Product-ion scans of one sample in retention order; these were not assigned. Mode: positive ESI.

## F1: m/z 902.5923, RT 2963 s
|mass|Relative intensity|
|-----|-----|
|287.1194|15|
|515.6697|17|
|601.6863|44|
|602.6422|51|
|603.6591|999|
|604.6499|51|
|605.6522|52|
|631.6309|30|
|660.0382|16|
|661.6675|21|
|719.7443|24|
|735.4999|27|
|842.6237|21|
|844.2336|16|
|866.7375|21|
|867.8092|21|
|884.8894|55|
|885.8499|139|

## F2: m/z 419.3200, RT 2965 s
|mass|Relative intensity|
|-----|-----|
|85.1094|244|
|149.0108|108|
|167.1120|89|
|261.1621|164|
|265.2553|92|
|275.0567|999|
|279.1711|136|
|289.2678|109|
|293.2368|865|
|307.2025|141|
|345.3119|60|
|361.1563|60|
|362.0178|76|
|363.1997|336|
|383.3276|58|
|389.1615|86|
|401.4276|676|
|402.3124|137|

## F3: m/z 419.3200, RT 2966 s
|mass|Relative intensity|
|-----|-----|
|109.1309|48|
|127.0885|951|
|149.0675|137|
|167.0593|120|
|261.2307|141|
|265.2176|49|
|275.0605|999|
|279.1854|244|
|293.2071|797|
|307.2972|138|
|359.2521|80|
|362.1700|67|
|363.1746|187|
|373.9435|51|
|383.4509|159|
|391.4219|149|
|401.4182|577|
|402.2542|91|

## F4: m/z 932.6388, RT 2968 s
|mass|Relative intensity|
|-----|-----|
|341.1892|148|
|621.3642|707|
|624.3981|164|
|634.0760|652|
|659.6406|242|
|661.7283|700|
|678.4476|116|
|690.1462|110|
|698.3239|113|
|713.6979|186|
|714.5681|118|
|770.6586|132|
|799.3359|210|
|851.6766|133|
|888.8785|136|
|900.5304|112|
|914.5520|999|
|915.4327|153|

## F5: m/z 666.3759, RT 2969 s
|mass|Relative intensity|
|-----|-----|
|213.1664|12|
|215.1453|27|
|223.0540|35|
|243.1766|10|
|271.2085|73|
|279.1172|80|
|335.1804|107|
|433.1582|45|
|453.1275|70|
|509.1905|395|
|565.2539|166|
|621.3165|999|

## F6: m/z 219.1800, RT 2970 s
|mass|Relative intensity|
|-----|-----|
|95.0502|33|
|105.0459|29|
|141.0019|174|
|203.1451|34|
|219.1766|999|

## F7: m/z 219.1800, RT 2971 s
|mass|Relative intensity|
|-----|-----|
|67.0827|59|
|76.9609|128|
|97.0473|120|
|135.1562|129|
|141.1244|999|
|159.0203|195|
|163.1711|295|
|190.0307|115|
|191.1356|321|
|201.1802|500|
|203.1469|888|

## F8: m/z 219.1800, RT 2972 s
|mass|Relative intensity|
|-----|-----|
|77.0729|37|
|141.0618|999|
|151.1906|51|
|163.1654|118|
|173.2122|70|
|177.1940|166|
|191.1697|88|
|201.1799|215|
|203.2069|235|

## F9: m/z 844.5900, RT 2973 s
|mass|Relative intensity|
|-----|-----|
|219.2356|170|
|547.6079|255|
|549.7064|249|
|573.6779|999|
|574.7651|165|
|587.5967|779|
|588.6835|397|
|589.7521|206|
|686.4641|385|
|759.4971|223|
|785.8381|231|
|786.5836|232|
|788.5443|727|
|800.8871|227|
|808.3972|199|
|809.6305|319|
|826.6388|317|
|827.7084|412|

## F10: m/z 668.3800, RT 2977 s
|mass|Relative intensity|
|-----|-----|
|271.2087|28|
|272.2119|36|
|279.1170|48|
|280.1206|57|
|335.1807|33|
|336.1838|50|
|337.1867|32|
|434.1616|40|
|435.1650|36|
|454.1310|41|
|455.1334|49|
|509.1909|34|
|510.1943|166|
|511.1964|290|
|566.2576|42|
|567.2601|116|
|622.3201|125|
|623.3237|999|

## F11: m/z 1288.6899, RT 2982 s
|mass|Relative intensity|
|-----|-----|
|439.1188|70|
|572.2920|27|
|667.3119|184|
|668.3353|209|
|683.2327|999|
|684.2325|725|
|685.2190|67|
|891.4880|20|
|918.5179|41|
|936.4703|50|
|1192.6986|36|
|1198.5068|56|
|1203.6136|24|
|1211.6130|30|
|1225.4043|20|
|1270.2262|32|
|1270.8562|18|
|1272.0765|31|

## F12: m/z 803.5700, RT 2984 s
|mass|Relative intensity|
|-----|-----|
|182.1828|18|
|203.2016|77|
|204.1869|66|
|219.1563|999|
|220.1594|831|
|221.1674|206|
|506.2393|20|
|561.2102|43|
|562.2046|44|
|618.5725|20|
|716.5928|11|
|728.7869|18|
|729.9886|80|
|730.7206|111|
|743.7764|11|
|784.0957|15|
|785.2822|61|
|786.4960|536|

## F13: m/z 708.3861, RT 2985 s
|mass|Relative intensity|
|-----|-----|
|184.0753|462|
|185.0792|101|
|186.0818|58|
|215.1460|61|
|271.2054|85|
|279.1187|88|
|335.1798|63|
|433.1607|87|
|453.1220|87|
|495.2719|415|
|509.1903|380|
|541.0527|58|
|551.3326|845|
|607.3979|501|
|621.3164|999|
|663.4588|124|
|667.2471|135|
|689.3404|57|

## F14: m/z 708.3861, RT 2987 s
|mass|Relative intensity|
|-----|-----|
|184.1121|18|
|607.5809|42|
|621.3700|999|
|622.2775|15|
|646.4275|14|
|663.4939|805|
|664.5287|12|
|667.3516|179|
|690.5565|26|
|691.6267|27|

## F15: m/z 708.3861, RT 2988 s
|mass|Relative intensity|
|-----|-----|
|184.1028|16|
|565.4978|14|
|607.4646|66|
|620.4569|22|
|621.3560|999|
|622.3198|29|
|623.2765|15|
|650.5387|15|
|652.3717|17|
|663.5260|931|
|664.4088|16|
|667.2831|195|
|689.6189|16|
|690.3324|14|
|691.5244|23|
|693.7751|11|

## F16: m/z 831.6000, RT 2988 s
|mass|Relative intensity|
|-----|-----|
|181.0273|80|
|184.0754|421|
|185.0777|52|
|207.8739|52|
|219.1763|999|
|220.1801|563|
|221.1841|119|
|223.1112|49|
|251.1919|48|
|330.0446|56|
|369.1868|555|
|373.6547|51|
|377.0997|58|
|393.3172|51|
|407.2009|62|
|469.2641|56|
|532.8582|49|
|707.1647|58|

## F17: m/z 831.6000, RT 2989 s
|mass|Relative intensity|
|-----|-----|
|219.1428|999|
|220.1940|707|
|221.1934|157|
|231.2451|91|
|354.9374|123|
|369.2437|332|
|441.4107|117|
|574.5853|133|
|625.3875|285|
|626.3569|129|
|639.4498|95|
|646.5817|88|
|771.5117|156|
|772.6222|153|
|775.5721|808|
|776.5015|106|
|787.7620|141|
|813.6115|252|

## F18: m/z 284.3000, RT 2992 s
|mass|Relative intensity|
|-----|-----|
|102.1356|40|
|142.1327|27|
|144.1776|22|
|152.1776|28|
|158.2040|84|
|170.1926|43|
|171.1884|28|
|177.2289|25|
|183.1866|30|
|200.1947|27|
|223.0971|37|
|226.2791|29|
|227.2696|33|
|248.3076|194|
|249.3077|478|
|249.9509|28|
|256.3171|32|
|267.3088|999|

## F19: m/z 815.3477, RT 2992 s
|mass|Relative intensity|
|-----|-----|
|102.9355|10|
|115.8620|10|
|116.9692|572|
|134.9798|26|
|142.0856|13|
|144.0284|11|
|184.0752|237|
|195.0380|999|
|219.1321|10|
|219.1762|71|
|252.8682|11|
|268.2210|12|
|339.3293|23|
|475.4530|12|
|501.2600|11|
|552.0386|10|
|755.6766|13|

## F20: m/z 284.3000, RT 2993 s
|mass|Relative intensity|
|-----|-----|
|88.0352|30|
|97.0948|24|
|125.0946|23|
|128.1466|35|
|130.1120|26|
|155.0943|21|
|158.1754|75|
|167.1871|28|
|170.1680|29|
|171.2033|21|
|187.0452|24|
|200.1094|33|
|227.2532|27|
|239.1834|31|
|249.2738|479|
|250.1808|22|
|266.2450|393|
|267.2914|999|

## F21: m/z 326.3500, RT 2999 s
|mass|Relative intensity|
|-----|-----|
|95.1217|27|
|98.1098|26|
|111.0359|44|
|175.0265|37|
|196.1298|25|
|234.2970|55|
|240.2346|32|
|251.0604|283|
|252.2408|62|
|253.1998|37|
|254.2956|211|
|269.0479|25|
|271.3236|268|
|272.2764|999|
|290.2440|23|
|294.3526|26|
|308.2727|140|
|309.3270|66|

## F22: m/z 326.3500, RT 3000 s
|mass|Relative intensity|
|-----|-----|
|95.0397|38|
|125.1226|28|
|153.0464|32|
|163.1390|25|
|174.9525|44|
|234.2362|131|
|251.0349|519|
|252.2330|96|
|254.2580|299|
|256.3070|24|
|267.2270|38|
|270.2841|91|
|271.2234|405|
|272.2561|999|
|280.3197|74|
|281.3226|27|
|308.3340|145|
|309.3219|89|

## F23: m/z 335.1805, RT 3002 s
|mass|Relative intensity|
|-----|-----|
|148.9905|223|
|151.1777|28|
|195.1108|50|
|204.1112|23|
|205.0431|451|
|213.1810|66|
|215.2016|62|
|223.0136|457|
|233.1845|48|
|243.2409|564|
|261.1299|93|
|269.2491|23|
|271.1941|418|
|277.2054|94|
|279.1004|999|
|281.2101|94|
|305.1611|35|
|317.2527|224|

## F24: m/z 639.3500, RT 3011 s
|mass|Relative intensity|
|-----|-----|
|387.1987|15|
|433.2168|111|
|527.3365|10|
|582.2681|43|
|583.2755|266|
|621.4926|81|
|622.3487|999|
|623.1202|23|

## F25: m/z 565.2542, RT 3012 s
|mass|Relative intensity|
|-----|-----|
|159.0973|13|
|215.0966|36|
|223.0250|10|
|241.1704|38|
|243.2457|15|
|271.2094|107|
|279.1008|49|
|281.3040|33|
|309.3685|33|
|335.1481|174|
|377.1597|14|
|453.1269|76|
|501.3860|12|
|509.2066|999|
|510.1225|17|
|547.6138|13|

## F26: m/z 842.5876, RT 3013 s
|mass|Relative intensity|
|-----|-----|
|559.4491|410|
|571.6783|257|
|573.5540|191|
|582.5248|230|
|585.5532|999|
|586.5793|214|
|587.4355|470|
|599.6989|384|
|613.4058|223|
|622.5366|191|
|643.4160|285|
|673.2783|218|
|676.2977|447|
|701.5475|221|
|757.7428|232|
|783.1848|621|
|783.8464|322|
|824.3320|339|

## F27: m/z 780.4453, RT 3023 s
|mass|Relative intensity|
|-----|-----|
|160.0684|151|
|183.9879|911|
|219.1309|135|
|392.2920|121|
|495.4682|94|
|507.3828|152|
|509.5922|465|
|521.3754|280|
|523.6135|186|
|535.4954|268|
|600.6505|100|
|639.5892|404|
|721.4436|467|
|722.2889|111|
|753.8721|94|
|761.8284|120|
|762.4679|999|
|763.6729|155|

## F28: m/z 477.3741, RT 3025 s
|mass|Relative intensity|
|-----|-----|
|135.0211|41|
|179.1546|37|
|225.0581|68|
|337.4179|48|
|357.3222|42|
|393.2296|45|
|405.4894|42|
|417.3286|101|
|419.4944|52|
|421.4376|56|
|423.4492|38|
|431.3142|56|
|435.5164|119|
|440.3186|37|
|441.4806|107|
|459.4214|999|
|460.3689|262|
|467.9975|37|

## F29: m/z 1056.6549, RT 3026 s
|mass|Relative intensity|
|-----|-----|
|309.2430|241|
|557.6873|265|
|571.3826|314|
|644.7313|524|
|713.5680|219|
|719.5468|999|
|804.4429|310|
|878.7969|258|
|894.8152|215|
|918.2843|277|
|944.7620|335|
|965.7697|306|
|966.7858|218|
|972.5267|359|
|979.6548|288|
|1011.1108|399|
|1020.6509|577|
|1038.9249|873|

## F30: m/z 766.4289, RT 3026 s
|mass|Relative intensity|
|-----|-----|
|91.0383|62|
|125.0016|68|
|128.1082|999|
|146.1187|195|
|184.0752|964|
|233.9516|85|
|264.2707|92|
|291.1913|80|
|297.9267|73|
|301.2043|72|
|348.6942|87|
|406.3354|69|
|509.1657|95|
|595.6587|64|

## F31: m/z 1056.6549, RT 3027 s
|mass|Relative intensity|
|-----|-----|
|435.2905|289|
|475.9725|791|
|516.6022|371|
|643.3394|456|
|644.3745|999|
|654.6787|556|
|719.5292|599|
|723.7063|310|
|770.5519|301|
|771.7570|343|
|813.8029|341|
|893.7988|630|
|897.8221|451|
|955.9517|403|
|972.5231|771|
|1001.8951|275|
|1012.6897|488|
|1020.9103|333|

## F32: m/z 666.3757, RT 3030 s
|mass|Relative intensity|
|-----|-----|
|213.1659|12|
|215.1450|26|
|223.0539|34|
|243.1775|11|
|271.2084|67|
|279.1173|85|
|335.1804|108|
|433.1588|45|
|453.1272|62|
|509.1903|383|
|565.2539|153|
|621.3165|999|

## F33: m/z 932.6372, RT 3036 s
|mass|Relative intensity|
|-----|-----|
|239.2065|142|
|287.2354|130|
|312.3141|330|
|490.1929|151|
|602.2678|126|
|607.8770|228|
|619.5891|150|
|621.5037|320|
|632.7845|233|
|633.6658|464|
|634.7761|184|
|661.7388|999|
|678.8051|151|
|759.4580|148|
|787.4722|199|
|847.7832|280|
|915.9926|473|
|932.6333|144|

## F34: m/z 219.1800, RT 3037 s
|mass|Relative intensity|
|-----|-----|
|95.0503|33|
|105.0460|36|
|141.0020|240|
|203.1451|21|
|219.1767|999|

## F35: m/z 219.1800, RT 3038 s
|mass|Relative intensity|
|-----|-----|
|77.0724|30|
|93.0378|34|
|121.1116|136|
|123.1234|107|
|135.1793|180|
|140.9703|999|
|145.1093|124|
|159.1161|157|
|161.1167|71|
|163.1494|131|
|173.0496|26|
|175.0593|90|
|177.1884|235|
|201.2027|182|
|203.2169|208|

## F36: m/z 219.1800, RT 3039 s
|mass|Relative intensity|
|-----|-----|
|77.1059|64|
|121.0805|76|
|123.0796|49|
|135.1497|105|
|141.0122|999|
|143.1853|50|
|145.1388|132|
|149.1062|71|
|153.1899|45|
|159.0833|115|
|161.1898|48|
|163.1777|269|
|175.0976|30|
|176.9444|42|
|191.0992|120|
|201.1732|206|
|203.2370|33|
|203.8371|31|

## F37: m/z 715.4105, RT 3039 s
|mass|Relative intensity|
|-----|-----|
|547.2221|76|
|603.2856|545|
|659.3480|215|
|715.4118|999|

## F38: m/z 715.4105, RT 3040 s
|mass|Relative intensity|
|-----|-----|
|603.3843|132|
|659.4188|999|
|660.4268|30|

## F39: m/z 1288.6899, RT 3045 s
|mass|Relative intensity|
|-----|-----|
|416.0961|31|
|420.9209|37|
|595.3706|25|
|627.2144|64|
|628.3695|35|
|644.3534|62|
|651.6011|20|
|652.2093|32|
|667.2885|89|
|668.2636|262|
|683.3088|999|
|684.2566|819|
|879.5854|30|
|934.5720|20|
|945.8761|43|
|1026.4653|47|
|1203.8042|33|
|1269.6002|23|

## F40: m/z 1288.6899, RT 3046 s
|mass|Relative intensity|
|-----|-----|
|315.1984|35|
|368.1503|14|
|395.1940|20|
|667.4071|262|
|668.5166|279|
|669.4304|34|
|683.4324|999|
|684.4053|947|
|910.4847|33|
|935.6294|69|
|955.6478|32|
|1001.5460|26|
|1006.7974|43|
|1019.5027|22|

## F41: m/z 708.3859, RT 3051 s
|mass|Relative intensity|
|-----|-----|
|183.0874|38|
|184.0754|522|
|185.0788|112|
|260.8670|41|
|271.2119|50|
|335.1803|75|
|364.3597|38|
|453.1229|100|
|495.2715|246|
|509.1889|370|
|551.3341|430|
|557.7020|41|
|565.2547|156|
|607.3970|440|
|607.6954|41|
|621.3168|999|
|663.4587|100|
|667.2429|90|

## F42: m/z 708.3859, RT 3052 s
|mass|Relative intensity|
|-----|-----|
|184.2146|14|
|565.4137|15|
|593.5436|10|
|607.3806|27|
|608.0151|12|
|621.3740|999|
|622.3049|21|
|623.4915|11|
|655.3181|11|
|663.5249|755|
|667.2462|124|
|686.4314|15|
|690.6902|13|
|691.5859|10|

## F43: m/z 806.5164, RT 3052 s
|mass|Relative intensity|
|-----|-----|
|152.0083|67|
|184.0753|109|
|195.0384|8|
|219.1766|47|
|241.1590|38|
|370.1778|220|
|588.3473|159|
|806.5162|999|

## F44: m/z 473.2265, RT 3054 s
|mass|Relative intensity|
|-----|-----|
|117.0111|247|
|147.0219|59|
|147.1184|27|
|149.0251|15|
|165.0326|60|
|215.0850|14|
|229.0051|38|
|279.1190|14|
|305.0392|20|
|305.1340|63|
|331.0880|34|
|361.1000|151|
|361.1963|354|
|387.1533|60|
|405.6570|11|
|417.1628|453|
|417.2599|73|
|473.2261|999|

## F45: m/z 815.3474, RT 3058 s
|mass|Relative intensity|
|-----|-----|
|116.9693|325|
|134.9796|16|
|184.0753|199|
|185.0784|17|
|195.0381|999|
|219.1764|42|
|233.1559|29|
|338.7541|10|
|420.9441|10|

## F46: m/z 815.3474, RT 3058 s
|mass|Relative intensity|
|-----|-----|
|184.0203|67|
|185.0443|22|
|194.9988|999|
|219.1071|103|
|233.2432|53|
|559.5548|31|
|573.7605|24|
|596.5027|17|
|630.6475|43|
|657.1060|16|
|724.6104|24|
|758.8857|14|
|770.6656|16|
|771.6215|15|
|780.5499|130|
|797.1616|16|
|797.8323|21|
|798.7432|14|

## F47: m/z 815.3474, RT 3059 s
|mass|Relative intensity|
|-----|-----|
|184.0222|58|
|184.9836|12|
|195.0083|999|
|219.1529|119|
|233.1426|51|
|545.3580|16|
|558.9044|12|
|559.6866|24|
|560.5863|16|
|573.5498|26|
|596.4320|16|
|630.6344|19|
|657.0670|15|
|673.5710|12|
|759.6509|14|
|780.4988|127|
|796.6730|19|
|797.6770|44|

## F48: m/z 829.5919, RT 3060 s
|mass|Relative intensity|
|-----|-----|
|203.1914|71|
|219.1532|999|
|219.8925|36|
|309.3531|26|
|329.2059|25|
|551.6548|29|
|572.5604|41|
|573.6478|122|
|574.6565|32|
|601.6566|25|
|610.3188|30|
|616.2444|26|
|728.5587|44|
|769.5497|48|
|784.6521|61|
|794.7061|48|
|811.4847|93|
|812.6609|112|

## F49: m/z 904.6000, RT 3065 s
|mass|Relative intensity|
|-----|-----|
|547.6093|48|
|603.6184|467|
|604.6609|302|
|605.7241|999|
|606.7305|77|
|621.6044|61|
|624.5284|60|
|631.7563|125|
|633.8889|101|
|647.7155|76|
|661.8990|48|
|722.3611|44|
|782.7338|143|
|800.7584|63|
|819.7399|44|
|869.7953|65|
|886.6149|148|
|887.8035|366|

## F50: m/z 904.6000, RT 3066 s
|mass|Relative intensity|
|-----|-----|
|603.6086|265|
|604.5857|392|
|605.6260|999|
|606.4729|47|
|607.8303|53|
|621.6969|59|
|624.5605|72|
|631.6168|118|
|633.6012|114|
|635.7094|84|
|743.7308|58|
|819.6166|134|
|841.4692|54|
|860.3854|90|
|866.8480|48|
|868.4949|85|
|886.6157|99|
|887.8447|293|

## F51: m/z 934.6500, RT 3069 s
|mass|Relative intensity|
|-----|-----|
|311.2962|306|
|542.8093|234|
|591.9072|236|
|622.5132|300|
|635.7194|851|
|652.5288|260|
|655.2069|590|
|663.6697|878|
|681.5225|322|
|704.9363|307|
|798.7072|264|
|833.0271|436|
|871.3472|417|
|874.8193|393|
|876.5294|299|
|889.4944|453|
|916.7706|450|
|917.6464|999|

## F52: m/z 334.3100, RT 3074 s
|mass|Relative intensity|
|-----|-----|
|110.1480|69|
|151.1093|167|
|175.1870|83|
|189.1290|75|
|205.1323|81|
|223.0861|549|
|228.9876|244|
|246.2518|85|
|251.1116|90|
|264.2823|99|
|277.1400|597|
|279.0648|999|
|284.2689|101|
|298.1378|115|
|299.2969|186|
|316.3367|262|
|317.3012|164|
|325.7451|176|

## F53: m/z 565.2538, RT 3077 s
|mass|Relative intensity|
|-----|-----|
|159.1007|10|
|215.1296|33|
|241.2374|38|
|243.1906|18|
|271.2035|106|
|279.0978|67|
|281.3038|28|
|309.3473|25|
|335.1805|167|
|453.1349|73|
|508.2376|18|
|509.2202|999|
|509.9301|49|

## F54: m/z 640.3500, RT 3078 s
|mass|Relative intensity|
|-----|-----|
|311.3367|16|
|332.2252|20|
|377.1109|17|
|387.2716|18|
|388.2540|58|
|433.1872|154|
|434.1855|189|
|453.3746|14|
|577.5179|34|
|583.2336|85|
|584.4047|193|
|594.6162|17|
|595.6627|20|
|605.5378|24|
|622.3365|98|
|623.3830|999|
|624.3074|20|
|631.7404|13|

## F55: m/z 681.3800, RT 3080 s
|mass|Relative intensity|
|-----|-----|
|195.1005|22|
|317.1397|21|
|486.0105|18|
|572.4398|11|
|600.8296|15|
|609.5851|13|
|616.3217|12|
|620.7231|22|
|621.4540|119|
|622.3473|999|
|625.4718|23|
|627.0993|37|
|628.3911|21|
|645.1457|14|
|646.3278|60|
|663.5455|106|
|664.4484|24|
|673.0616|21|

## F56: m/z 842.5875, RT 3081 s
|mass|Relative intensity|
|-----|-----|
|233.1541|518|
|523.4128|566|
|559.5829|508|
|563.6818|562|
|571.5564|503|
|585.6458|538|
|586.4673|606|
|587.4246|577|
|599.6312|612|
|714.4684|503|
|723.6448|466|
|782.8151|999|
|783.6371|583|
|784.6318|480|
|789.4957|647|
|817.2209|516|
|824.3257|812|
|825.2222|523|

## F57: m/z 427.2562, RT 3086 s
|mass|Relative intensity|
|-----|-----|
|194.9981|31|
|197.0138|64|
|198.9930|18|
|210.9932|54|
|213.0088|66|
|214.9884|30|
|229.0040|163|
|263.0617|41|
|265.0773|143|
|279.0571|41|
|279.0933|97|
|281.0723|119|
|295.0884|56|
|297.0676|65|
|345.1761|14|
|347.1563|50|
|363.1515|20|
|427.2561|999|

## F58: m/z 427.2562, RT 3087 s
|mass|Relative intensity|
|-----|-----|
|165.0302|50|
|179.0002|646|
|181.0335|19|
|193.0070|23|
|194.9807|118|
|247.0474|964|
|247.8897|17|
|261.0511|939|
|263.0541|146|
|265.0983|14|
|277.0620|57|
|279.1741|52|
|329.1652|999|
|343.2455|28|
|345.1780|77|
|347.1589|102|
|410.4753|19|
|411.2799|37|

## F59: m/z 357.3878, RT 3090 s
|mass|Relative intensity|
|-----|-----|
|97.1022|186|
|99.1270|113|
|106.9149|126|
|145.0075|128|
|147.1171|154|
|147.9454|144|
|150.0367|130|
|239.2878|111|
|285.0127|295|
|286.0142|272|
|287.0101|999|
|288.0078|211|
|316.0611|127|
|321.1003|130|
|339.3087|181|

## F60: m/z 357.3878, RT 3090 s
|mass|Relative intensity|
|-----|-----|
|115.0571|436|
|133.0879|314|
|135.0225|267|
|209.0701|263|
|245.2251|386|
|247.2196|192|
|257.3130|175|
|267.0034|348|
|269.0681|536|
|287.2123|172|
|298.2759|281|
|312.3239|206|
|315.2181|200|
|326.7523|190|
|339.2887|999|
|340.3073|208|
|341.1309|192|
|348.7826|176|

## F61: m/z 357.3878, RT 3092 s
|mass|Relative intensity|
|-----|-----|
|114.9947|358|
|123.0382|128|
|175.2253|154|
|191.1321|157|
|219.1775|137|
|227.2460|135|
|245.1785|591|
|249.2899|133|
|267.0208|118|
|268.9214|520|
|296.7804|187|
|299.1812|222|
|315.2006|149|
|316.2961|127|
|319.1691|159|
|339.3356|999|
|340.2292|121|
|357.3886|311|

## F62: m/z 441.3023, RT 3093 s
|mass|Relative intensity|
|-----|-----|
|149.1508|112|
|175.0672|42|
|283.2463|48|
|301.1979|82|
|315.1242|663|
|325.3335|38|
|329.2333|115|
|341.4238|71|
|381.3840|140|
|385.2142|135|
|396.4483|43|
|399.3078|37|
|405.4331|65|
|413.4315|46|
|422.4283|46|
|423.3340|999|
|424.4505|138|
|425.2954|41|

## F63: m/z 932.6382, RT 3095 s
|mass|Relative intensity|
|-----|-----|
|592.8320|35|
|621.3647|999|
|631.7814|48|
|633.7792|123|
|661.7544|149|
|757.4269|43|
|789.4141|67|
|813.5509|30|
|888.5620|39|
|914.5565|117|

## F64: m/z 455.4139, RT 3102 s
|mass|Relative intensity|
|-----|-----|
|91.1187|44|
|101.9277|40|
|159.0818|88|
|175.0177|60|
|183.8593|59|
|194.9009|45|
|223.0541|916|
|224.0574|999|
|225.0596|807|
|241.0641|205|
|242.0679|280|
|243.0707|260|
|281.1227|105|
|318.7288|41|
|339.0231|41|
|370.8835|120|
|398.0687|183|
|399.0695|668|

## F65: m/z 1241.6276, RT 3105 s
|mass|Relative intensity|
|-----|-----|
|597.2979|40|
|614.3229|72|
|621.4623|999|
|782.9066|128|
|803.0345|96|
|1128.8478|57|
|1156.8756|39|
|1197.6454|113|

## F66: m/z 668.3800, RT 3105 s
|mass|Relative intensity|
|-----|-----|
|271.2083|17|
|272.2122|21|
|273.2136|11|
|279.1176|18|
|280.1208|20|
|335.1805|28|
|336.1838|44|
|337.1872|27|
|454.1276|12|
|455.1356|12|
|509.1909|18|
|510.1949|86|
|511.1966|150|
|566.2573|55|
|567.2601|172|
|622.3204|132|
|623.3239|999|

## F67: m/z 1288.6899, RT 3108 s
|mass|Relative intensity|
|-----|-----|
|506.8998|34|
|603.3097|47|
|615.4421|23|
|639.1244|23|
|652.2826|33|
|667.4462|309|
|668.4238|204|
|669.2271|32|
|683.2889|832|
|684.3909|999|
|685.3896|67|
|935.6090|59|
|936.5486|150|
|1019.2305|43|
|1034.6743|57|
|1047.3276|25|
|1203.8040|50|
|1270.9104|101|

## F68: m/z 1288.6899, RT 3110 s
|mass|Relative intensity|
|-----|-----|
|627.0684|31|
|628.2106|23|
|667.3251|376|
|668.1623|235|
|670.0942|28|
|683.2943|975|
|684.2966|999|
|685.2411|168|
|750.8392|27|
|799.7440|15|
|884.3365|49|
|936.5601|31|
|1019.5234|29|
|1020.5636|65|
|1203.8789|64|
|1228.4615|29|
|1250.7010|17|

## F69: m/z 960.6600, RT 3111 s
|mass|Relative intensity|
|-----|-----|
|621.3535|928|
|622.5691|482|
|635.4796|133|
|659.6694|130|
|661.6831|293|
|663.6973|109|
|675.7213|126|
|683.3041|115|
|689.8383|659|
|790.6200|160|
|792.5525|132|
|890.4369|143|
|902.1365|173|
|925.7395|188|
|942.5789|268|
|943.1823|421|
|943.9973|493|
|960.6490|999|

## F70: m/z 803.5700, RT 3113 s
|mass|Relative intensity|
|-----|-----|
|182.2032|27|
|203.1729|79|
|204.1538|55|
|219.1426|999|
|220.1523|801|
|221.1705|190|
|505.1260|29|
|561.2952|30|
|562.3089|25|
|618.3953|38|
|729.6844|78|
|730.5758|127|
|743.5688|19|
|750.9204|29|
|767.8347|18|
|785.1205|33|
|786.0763|221|
|786.7421|329|

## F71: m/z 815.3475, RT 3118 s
|mass|Relative intensity|
|-----|-----|
|116.9692|319|
|134.9795|16|
|184.0751|180|
|185.0787|18|
|195.0381|999|

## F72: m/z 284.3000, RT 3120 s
|mass|Relative intensity|
|-----|-----|
|97.1196|25|
|114.1385|35|
|136.8839|26|
|150.1958|48|
|151.1555|34|
|164.2043|36|
|165.1486|35|
|170.1626|36|
|193.2306|37|
|213.2176|24|
|214.2017|92|
|227.1806|74|
|228.2382|78|
|247.3069|126|
|248.2339|347|
|249.2730|559|
|266.2242|524|
|267.2360|999|

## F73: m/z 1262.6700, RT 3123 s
|mass|Relative intensity|
|-----|-----|
|510.3527|50|
|814.7462|29|
|846.7356|52|
|939.2435|149|
|952.0198|999|
|1057.6273|434|
|1141.9453|58|
|1182.6089|46|
|1191.7365|83|

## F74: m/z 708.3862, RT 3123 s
|mass|Relative intensity|
|-----|-----|
|95.9198|17|
|125.0010|49|
|134.0956|20|
|157.2048|23|
|184.0752|999|
|185.0785|236|
|186.0795|94|
|223.0561|46|
|271.2120|24|
|279.1182|54|
|332.3782|19|
|389.1872|21|
|433.1596|65|
|453.1190|49|
|509.1902|107|
|551.3359|26|
|621.3162|167|
|703.7972|21|

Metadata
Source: Mus musculus
MS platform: LTQ Orbitrap Velos
Preparation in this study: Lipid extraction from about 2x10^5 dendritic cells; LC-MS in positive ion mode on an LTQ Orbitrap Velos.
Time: 8 h
Treatment: mock inoculum
Method: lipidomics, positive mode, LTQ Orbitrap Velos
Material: dendritic cells
Title: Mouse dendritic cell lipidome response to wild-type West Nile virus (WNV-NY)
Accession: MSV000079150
